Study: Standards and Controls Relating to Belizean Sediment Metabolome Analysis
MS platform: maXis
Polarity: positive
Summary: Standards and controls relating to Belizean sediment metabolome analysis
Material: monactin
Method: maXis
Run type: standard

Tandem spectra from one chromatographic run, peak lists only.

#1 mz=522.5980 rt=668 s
522.5933 100
520.5837 10
270.3149 5
520.9657 3
376.2462 2
220.1739 2
256.8177 2
398.8770 2
202.1681 2
207.0231 2
298.3380 1
237.1850 1
363.2823 1
262.0041 1
287.8875 1
312.7612 1
125.0935 1
184.8868 1

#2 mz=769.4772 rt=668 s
185.1157 100
167.1061 86
751.4605 46
369.2272 41
199.1312 39
769.4883 37
181.1207 30
752.4659 23
143.0688 19
567.3511 18
383.2422 13
553.3407 12
111.0786 12
568.3582 11
168.1080 11
370.2287 10
186.1188 10
207.0976 9
125.0928 9
203.1257 8
121.0994 8
405.2239 8
351.2158 8
183.1004 7
554.3396 6
149.0967 6
753.4752 5
93.0681 5

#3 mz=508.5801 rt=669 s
508.5823 100
282.2781 9
254.2464 5
299.3098 3
283.2803 3
255.2562 3
310.3072 3
270.3163 2
271.2743 1
80.9496 1
235.0976 1
450.9958 1
506.5304 1
228.2403 1
121.1024 1
273.2783 1
269.2430 1
300.2901 1
473.4394 1
98.9168 1
505.6635 1
272.2725 1
364.1154 1
156.1000 1
309.3332 1
505.3389 1
173.0431 1
207.0926 1

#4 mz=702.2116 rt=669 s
371.0996 100
117.0893 95
355.0684 91
299.0613 89
223.0620 66
285.0106 64
297.0822 51
372.0974 45
137.1048 42
108.0853 41
233.1695 38
429.0837 36
359.0257 35
341.0246 33
118.0958 31
446.1212 31
225.0411 30
282.0456 30
356.0688 28
447.1241 28
115.0731 25
208.0318 23
360.0224 23
367.2702 23
445.1103 23
175.1292 19
361.0456 17
284.1979 17

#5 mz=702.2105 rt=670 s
355.0670 100
117.0884 86
371.0978 71
299.0593 59
223.0634 56
356.0665 54
225.0428 53
372.1002 46
297.0783 42
175.1346 34
359.0256 33
115.0759 32
285.0108 31
445.1107 29
207.0326 28
100.0848 27
108.0868 26
291.2125 26
298.0801 25
101.0958 25
496.3328 25
446.1156 24
281.0509 23
301.0536 23
224.0580 22
300.0612 21
373.1042 19
239.1028 18

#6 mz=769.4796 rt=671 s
185.1164 100
751.4623 92
167.1052 67
369.2265 59
752.4672 48
567.3528 38
383.2429 36
553.3347 34
181.1206 26
143.0685 19
199.1335 17
370.2285 13
405.2239 12
554.3441 12
753.4623 12
568.3517 11
111.0792 11
186.1176 9
391.2108 9
207.0976 9
351.2143 7
183.0993 7
384.2430 6
121.1016 5
125.0920 5
327.1779 5
200.1364 5
733.4463 5

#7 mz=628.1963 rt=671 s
371.0991 100
223.0645 33
355.0708 27
207.0284 21
117.0928 21
372.1013 18
445.1187 17
299.0558 17
224.0686 16
285.0103 16
281.0483 14
356.0691 14
147.0628 11
297.0887 11
298.0897 11
373.1032 10
447.1151 10
225.0492 10
429.0741 9
357.0588 9
305.8805 8
265.0212 8
371.2275 8
359.0231 7
400.2757 7
226.0412 6
265.0634 6
300.0602 6

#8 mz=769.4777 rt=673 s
185.1166 100
167.1056 72
751.4623 36
369.2269 35
199.1322 29
752.4671 22
567.3536 20
181.1230 19
383.2422 19
553.3375 18
143.0667 15
370.2303 11
168.1089 10
554.3432 9
405.2217 8
111.0804 7
203.1270 7
391.2118 6
384.2446 6
125.0927 6
365.2363 5
568.3589 5
351.2159 5
139.1113 5
753.4556 5
183.0985 4
733.4547 4
754.4881 4

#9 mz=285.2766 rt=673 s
285.2790 100
80.9461 12
82.9428 12
85.0961 12
222.8630 10
149.1304 10
215.8936 10
197.0786 9
238.1357 9
243.2271 8
261.8855 8
121.0833 7

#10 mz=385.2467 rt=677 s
385.2439 100
273.1207 20
160.9953 12
275.1007 6
383.3083 6
383.3704 5
103.0160 4
149.1289 4
328.1803 3
273.0464 3
365.7627 3
226.9974 3
197.2246 3
97.0662 3
102.0061 3
251.2387 3
274.1252 3
275.9906 3
338.3636 3
233.0617 2
371.2437 2
232.0771 2
338.3382 2
367.3582 2
360.9221 2
162.9934 2
379.8905 2
383.1816 2

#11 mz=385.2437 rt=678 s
385.2444 100
273.1189 26
160.9947 8
162.9903 1
120.9655 1
206.0703 1
274.1252 1
312.7723 1
165.1617 1
242.8499 1
118.9696 1
383.2657 1
339.3377 1
114.0906 1
275.1209 1
383.3145 1
231.0969 1
243.1248 1
311.2849 1
103.0124 1
147.1156 1
367.3660 1
216.0020 1
268.7774 1
275.0935 1
282.2726 1

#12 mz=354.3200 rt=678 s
354.3174 100
331.3002 83
161.0987 17
295.2793 15
143.1250 15
95.0914 12
229.1992 11
332.3217 11
291.2560 10
186.9970 10
162.9041 9
333.2972 9
230.1628 8
280.8367 8
313.2848 8
178.8798 8
267.0044 7
176.8883 7
241.1598 7
279.0865 7
349.3101 7
292.3004 6
314.3022 5

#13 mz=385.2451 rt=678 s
385.2449 100
273.1208 19
160.9943 9
275.1143 2
102.0090 2
274.1226 2
162.9883 1
231.0963 1
118.9700 1
217.1951 1
223.1860 1

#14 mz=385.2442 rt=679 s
385.2449 100
273.1180 20
160.9940 11
118.9691 3
274.1207 2
162.9910 1
383.3662 1
275.1151 1
383.2801 1
102.0068 1
161.9946 1
231.0944 1

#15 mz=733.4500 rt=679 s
733.4465 100
521.3098 16
405.2258 13
108.0845 10
99.0815 9
731.4962 9
729.5889 8
117.0861 8
161.1110 7
523.3011 6
229.1516 6
526.1741 6
730.2194 6
673.0038 6
253.9386 6
730.6156 6
273.1806 5
338.2031 5
204.1549 5
205.1380 5
215.1444 5
311.2834 5
432.1494 5
168.9886 5
419.2411 5
514.3840 5
507.2744 5
427.2962 5

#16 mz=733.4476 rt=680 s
733.4500 100
337.2011 14
617.3538 7
730.4750 7
175.1329 7
730.2908 6
524.4062 5
236.1404 5
103.0725 5
730.5263 5
383.1418 5
521.2908 5
370.2541 5
117.0870 4
507.2919 4
195.8070 4
489.4329 4
195.1453 4
293.8681 4
537.8754 4
137.1044 4
281.1134 4
115.0712 4
244.1635 4
281.2552 4
198.8632 4
321.1985 4
322.2166 4

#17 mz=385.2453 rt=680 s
385.2430 100
273.1198 23
160.9928 11
274.1192 5
102.0104 3
275.1145 3
383.3703 1
161.9948 1
231.1021 1
138.9064 1
150.0557 1
122.0359 1
143.0097 1
214.1327 1
161.1303 1

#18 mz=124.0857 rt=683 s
124.0856 100
123.0962 11
123.4870 4

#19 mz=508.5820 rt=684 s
508.5815 100
506.5185 2
190.9077 2
505.4470 2
502.6724 2
270.3175 2
119.0831 1
185.8864 1
296.2347 1
354.3290 1
367.1096 1
338.3626 1
358.7696 1
206.9149 1
199.1590 1
493.5431 1
281.2609 1
336.7913 1
282.2774 1
448.3368 1
342.7933 1
257.3216 1
311.3136 1
472.2654 1
459.7081 1
339.2265 1
337.9041 1

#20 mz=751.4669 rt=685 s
369.2270 100
167.1035 64
185.1193 64
383.2455 47
175.1331 43
751.4604 36
567.3531 34
553.3378 27
568.3564 26
108.0837 25
199.1322 25
233.1772 23
344.9088 21
734.9240 17
528.8064 16
87.0445 15
181.1045 14
235.1543 14
370.2380 14
171.1166 13
101.0757 13
282.2137 13
371.2317 13
456.3357 13
137.1040 12
496.3242 12
121.0991 11
166.1269 11

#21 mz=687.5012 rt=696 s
117.0889 100
175.1316 80
687.5018 68
233.1755 55
108.0839 51
166.1251 31
99.0781 29
195.1474 25
101.0935 24
215.1482 24
137.1064 22
157.1221 20
87.0444 20
349.2572 18
118.0939 15
115.0727 15
483.3562 13
291.2158 13
234.1727 13
176.1337 13
262.1939 12
425.3127 11
244.1607 11
371.2342 10
224.1729 9
253.1870 8
407.3088 8
273.7067 8

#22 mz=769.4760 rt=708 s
185.1149 100
167.1068 90
751.4518 76
766.6415 72
369.2291 60
767.6312 52
752.4600 50
283.2597 45
157.1204 40
199.1411 40
567.3475 40
391.2004 38
143.0713 38
284.2688 36
117.0850 36
679.4478 35
553.3425 34
233.1768 33
186.1151 30
766.2404 29
568.3763 28
108.0843 25
235.1194 25
99.0869 25
353.2226 25
101.0621 24
115.0740 24
281.2385 23

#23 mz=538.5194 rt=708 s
264.2677 100
520.5077 50
265.2697 26
282.2809 26
521.5106 26
283.2787 9
256.2650 8
252.2700 8
253.2696 7
311.2904 5
150.0262 5
115.0707 4
274.2722 4
159.1157 4
81.0658 4
536.4587 4
508.3145 4
518.4915 4
228.1333 4
482.8894 4
521.7061 4
522.5325 4
536.6098 3
395.8275 3
485.2034 3
502.5183 3
523.5118 3
535.5978 3

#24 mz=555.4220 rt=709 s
555.4194 100
553.4863 8
81.0663 7
482.4438 6
193.0851 5
552.6381 5
283.1890 4
552.7823 4
115.0539 4
356.8079 4
214.0838 3
282.2742 3
415.3416 3
497.3125 3
359.3340 3
221.1170 2
284.8311 2
280.2664 2
396.7152 2
553.5564 2
279.2280 2
300.3058 2
321.9178 2
538.5494 2
279.2834 2
415.2216 2
505.3301 2
322.8517 2

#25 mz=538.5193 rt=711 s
520.5093 100
264.2684 77
521.5107 22
282.2795 14
265.2740 14
522.5190 10
502.4925 8
252.2694 8
283.2832 6
108.0843 3
236.2382 3
536.6017 3
81.0311 3
503.4809 3
253.2662 2
91.0522 2
503.5093 2
538.5153 2

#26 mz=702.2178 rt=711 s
371.1015 100
117.0911 93
299.0584 73
175.1360 71
355.0681 62
233.1734 55
225.0430 47
372.1032 46
108.0837 34
247.8322 34
359.0365 33
297.0844 29
223.0645 27
331.2241 27
356.0763 27
445.1156 25
149.0482 24
101.0944 24
284.9991 22
447.1195 20
699.7844 20
446.1292 19
184.8869 19
235.1610 19
255.1661 19
281.0486 17
439.8029 17
285.9965 16

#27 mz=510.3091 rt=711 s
508.5826 100
510.3087 75
132.0808 23
136.0381 23
248.1649 16
398.1801 6
508.4034 4
101.0590 3
178.1272 3
229.0935 3
407.3649 3
249.1857 3
366.0906 3
508.3155 3
171.1403 3
505.7764 3
508.4335 3
481.8132 2
302.7983 2
281.2982 2
492.9070 2
190.9115 2
492.9952 2
507.4852 2

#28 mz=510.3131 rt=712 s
510.3126 100
508.5804 75
136.0418 11
132.0803 10
248.1647 10
249.1674 4
507.3551 2
482.4334 2
317.2402 2
211.0439 2

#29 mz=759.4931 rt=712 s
759.4907 100
587.3803 38
371.1005 29
385.2440 26
301.1782 19
755.5239 18
233.1753 15
185.0966 14
281.0543 14
117.0883 12
187.1055 12
589.3720 11
355.0650 10
756.1848 10
87.0409 10
254.8188 10
755.8549 9
159.0789 9
531.3151 9
175.1121 9
225.0418 9
287.1278 9
230.1559 8
588.3759 8
115.0692 8
195.1514 8
373.2111 7
219.1755 7

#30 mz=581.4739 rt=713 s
581.4734 100
522.5925 7
579.4973 5
108.0836 5
177.1619 3
254.2746 3
308.2970 3
257.2078 3
309.1959 3
524.3372 3
524.6187 3
325.2219 2
403.9725 2
468.4882 2
215.1018 2
300.8036 2
439.0549 2
523.5442 2
549.5071 2
138.9088 2
294.1326 2
493.5430 2
551.7441 2
563.4906 2
578.5631 2
87.0434 2
324.2884 2
564.4661 2

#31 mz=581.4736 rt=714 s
581.4767 100
522.5978 9
578.5120 5
189.1442 4
108.0830 3
504.3220 3
282.8156 3
390.7510 3
80.0611 3
297.2946 3
349.1268 3
231.1717 3
427.2657 3
565.5113 3
293.0801 2
295.3242 2
113.1346 2
523.5829 2
213.0831 2
253.1055 2
254.8179 2
544.3093 2
567.4693 2
259.1874 2
264.2658 2
352.8608 2
420.9521 2
255.1570 2

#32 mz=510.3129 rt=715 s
510.3112 100
508.5793 25
248.1647 17
132.0786 16
136.0388 13
249.1670 3
398.1924 3
133.0805 1
430.1949 1
494.6517 1
189.1644 1
198.8638 1
163.0731 1
396.2378 1
492.4239 1
211.0336 1
217.1614 1
273.9028 1
111.1210 1
117.0570 1
491.4231 1
421.4469 1
119.0865 1
313.2673 1
381.2910 1
104.0409 1
495.4414 1
138.0455 1

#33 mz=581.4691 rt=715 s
581.4758 100
266.7590 5
578.3857 5
193.0275 5
523.6034 5
331.9171 4
250.1059 4
80.9470 4
351.2778 4
486.3286 4
469.8122 4
97.0659 4
229.1971 4
147.1171 4
302.1375 4
146.1125 4
221.1157 4
299.2537 4
541.3815 4
115.0731 4
215.1835 4
187.1273 3
195.1487 3
167.0524 3
407.7380 3
295.1151 3
520.4539 3
562.3631 3

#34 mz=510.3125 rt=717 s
510.3115 100
508.5831 64
248.1630 14
136.0379 10
132.0807 7
133.0882 4
508.5008 3
249.1682 3
398.1420 2
117.0586 2
508.4124 2
89.0609 2
507.4297 2
109.0975 1
148.1003 1
273.1163 1
408.9646 1
319.8504 1
398.1871 1

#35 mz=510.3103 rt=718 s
508.5797 100
510.3124 95
132.0798 15
248.1646 14
136.0374 9
85.1010 4
191.1808 3
203.0532 3
508.5014 3
310.1008 3
133.0842 3
150.0912 3
430.9088 3
81.0701 3
368.7818 3
254.2502 2
320.2347 2
399.1925 2
507.4598 2
151.1080 2
508.4715 2
396.9809 2
398.1429 2
476.8228 2
481.8181 2

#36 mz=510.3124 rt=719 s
508.5811 100
510.3117 56
248.1660 10
132.0782 8
398.1849 5
270.3196 5
297.2398 3
333.9277 3
507.4437 3
77.0337 2
215.9962 2
337.1056 2
348.3170 2
507.5264 2
249.1608 2
135.1150 2
218.1050 2
473.4331 2

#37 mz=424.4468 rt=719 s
424.4468 100
200.1987 11
228.2358 5
385.1836 5
256.2609 4
357.7908 4
254.8178 4
311.3102 4
185.8884 3
239.2128 3
189.1693 3
384.2768 3
298.7915 3
370.9289 2
298.3227 2

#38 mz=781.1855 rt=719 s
781.1851 100
117.0888 40
726.4973 39
223.0586 33
299.0569 30
195.1431 28
498.3681 23
207.0284 21
275.1784 20
373.0906 19
373.1059 19
175.1300 19
779.4612 19
147.0983 17
778.5114 17
301.2007 17
446.1154 17
694.0111 16
447.1172 16
454.2904 16
157.1229 15
367.2701 15
721.5261 15
385.2411 15
81.0660 14
102.0980 14
648.4333 14
779.5494 14

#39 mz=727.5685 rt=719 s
725.8299 100
727.5686 99
725.4987 55
117.0890 36
166.1242 35
99.0797 32
108.0836 27
233.1708 23
157.1187 22
195.1453 21
115.0733 13
101.0947 12
175.1307 11
447.2899 11
215.1609 10
81.0302 9
491.3174 9
563.3718 9
621.4099 9
725.1511 8
725.5956 8
195.8040 8
349.2545 8
159.1366 8
389.2789 8
234.1828 8
137.1037 8
186.1242 7

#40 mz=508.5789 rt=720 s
508.5801 100
132.0796 10
248.1618 8
249.1744 7
136.0383 5
133.0831 5
270.3258 4
181.9493 4
365.1583 4
311.3049 3
140.0690 3
298.7871 3
190.1567 3
248.1373 3
299.1866 3
506.5270 3
117.0547 3
157.0808 3
163.1491 3
179.1779 3
269.2223 3
296.3384 3
505.2423 3
506.0873 3
257.3048 2
196.8602 2
313.2773 2
469.7708 2

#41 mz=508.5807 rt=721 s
508.5817 100
248.1637 4
465.3612 3
132.0811 3
429.3786 3
322.2458 3
298.8136 2
362.9061 2
136.0349 2
232.0712 2
269.2577 2
366.4408 2
190.8841 2
322.1927 2
380.7857 2
162.9024 2
505.5091 2
324.8030 2
122.1019 2
506.5598 2
82.9410 1
167.1709 1
289.2926 1
506.4502 1
111.1122 1
205.0945 1
506.4828 1
311.2474 1

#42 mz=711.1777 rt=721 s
215.1448 100
117.0890 96
175.1334 82
137.1033 78
108.0832 75
99.0783 68
273.1853 61
115.0737 55
233.1696 53
87.0424 50
157.1216 38
195.1497 34
621.4133 33
389.2554 30
244.1662 30
260.1843 28
505.3389 27
563.3763 27
679.4590 25
331.2148 23
447.2931 22
291.2138 21
253.8477 19
235.1521 18
166.1232 17
274.1887 17
456.3167 17
561.3486 17

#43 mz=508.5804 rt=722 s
508.5781 100
151.0817 4
317.2272 4
186.1158 4
232.0948 4
506.9864 3
184.8963 3
475.1823 3
132.0780 3
506.5921 3
123.0506 3
248.1682 3
505.2790 3
282.2945 2
480.4086 2
271.2000 2
301.8091 2
476.4524 2
477.4391 2
506.4431 2
506.5164 2
506.5590 2
256.2258 2
331.9096 2
416.7205 2
478.4012 2
266.1991 2
488.3834 2

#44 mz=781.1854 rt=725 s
781.1859 100
117.0884 40
371.0990 23
373.0968 21
355.0674 21
299.0617 17
300.0620 16
175.1261 14
99.0790 14
446.1231 14
448.1194 14
447.1143 13
726.1723 13
166.1244 12
233.1739 11
101.0933 10
301.0619 10
224.1698 10
157.1229 10
286.0060 10
372.1056 10
445.1183 10
108.0822 9
223.0635 9
725.8246 9
779.4604 8
430.0822 8
767.5119 8

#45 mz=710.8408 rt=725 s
175.1316 100
117.0885 71
137.1040 62
108.0845 60
244.1655 50
233.1756 49
195.1478 49
115.0735 48
99.0775 45
166.1271 42
215.1460 40
447.2919 35
87.0438 33
273.1897 29
157.1196 27
253.8425 25
563.3747 25
195.8040 22
291.2159 21
302.2037 21
101.0916 19
389.2482 18
680.4633 18
505.3236 18
185.1139 17
395.7963 17
317.8934 16
448.2949 16

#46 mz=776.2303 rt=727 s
117.0893 100
773.4370 88
175.1311 74
99.0765 56
774.4517 47
774.5185 47
166.1271 45
725.4899 45
233.1727 39
108.0817 36
774.2047 34
195.1528 32
117.0670 32
137.1054 31
157.1198 30
291.2102 29
115.0713 26
223.0609 26
371.0914 26
725.8328 25
207.0978 23
143.1065 22
314.2201 22
286.0125 21
226.0494 20
355.0630 19
81.0299 19
300.0727 18

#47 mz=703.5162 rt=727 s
117.0895 100
233.1729 68
175.1298 57
137.1052 36
115.0734 31
108.0827 29
166.1272 26
99.0790 26
87.0418 26
195.1467 21
204.1523 18
157.1194 17
101.0948 17
291.2159 15
349.2560 10
224.1716 9
118.0904 8
700.2158 6
173.1121 6
483.3502 6
159.1343 6
262.1917 6
367.2630 6
523.3753 6
700.4658 5
234.1781 5
309.2310 5
701.4635 5

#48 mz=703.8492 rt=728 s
117.0896 100
175.1310 80
108.0844 53
137.1054 42
233.1740 41
99.0791 26
166.1252 25
195.1477 21
87.0422 20
115.0737 20
101.0966 15
176.1340 15
204.1526 14
157.1234 12
291.2172 11
483.3531 9
224.1663 8
118.0937 8
262.1954 7
541.3896 7
700.4733 7
367.2682 7
425.3112 7
231.1582 6
700.2117 6
349.2453 6
234.1803 6
407.3024 6

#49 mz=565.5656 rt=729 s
565.5671 100
282.2787 43
310.3094 42
327.3343 12
311.3143 10
299.3048 10
281.2927 9
309.3274 8
283.2823 8
300.3007 3
282.3536 1
137.1035 1
312.3163 1
284.2793 1
327.3711 1
328.3263 1
563.3752 1
308.7614 1
188.9133 1
462.4280 1
529.2715 1

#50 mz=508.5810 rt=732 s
508.5811 100
286.2529 13
474.3684 11
506.4201 5
80.9421 5
475.3810 5
506.7218 3
215.0838 3
461.6832 3
489.4656 3
177.1416 3
397.2790 3
151.1459 2
215.1604 2
278.0160 2
328.8319 2
378.3388 2
477.2568 2
287.2533 2
505.4395 2
107.9632 2
223.1954 2
372.7331 2
225.8895 2
243.2857 2
256.3011 2
475.7500 2
185.8866 2

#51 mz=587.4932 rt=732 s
394.3459 100
494.4354 61
473.3189 32
398.3342 25
296.2350 23
373.3859 23
585.4667 23
395.3525 20
137.1037 15
499.4090 15
108.0826 14
117.0918 14
233.1687 14
495.4454 12
287.1118 12
307.0799 12
380.3295 11
446.3076 11
216.1412 11
247.0650 11
171.1082 10
175.1499 10
529.3785 10
185.1168 9
176.1486 9
219.1963 9
476.2543 9
548.6736 9
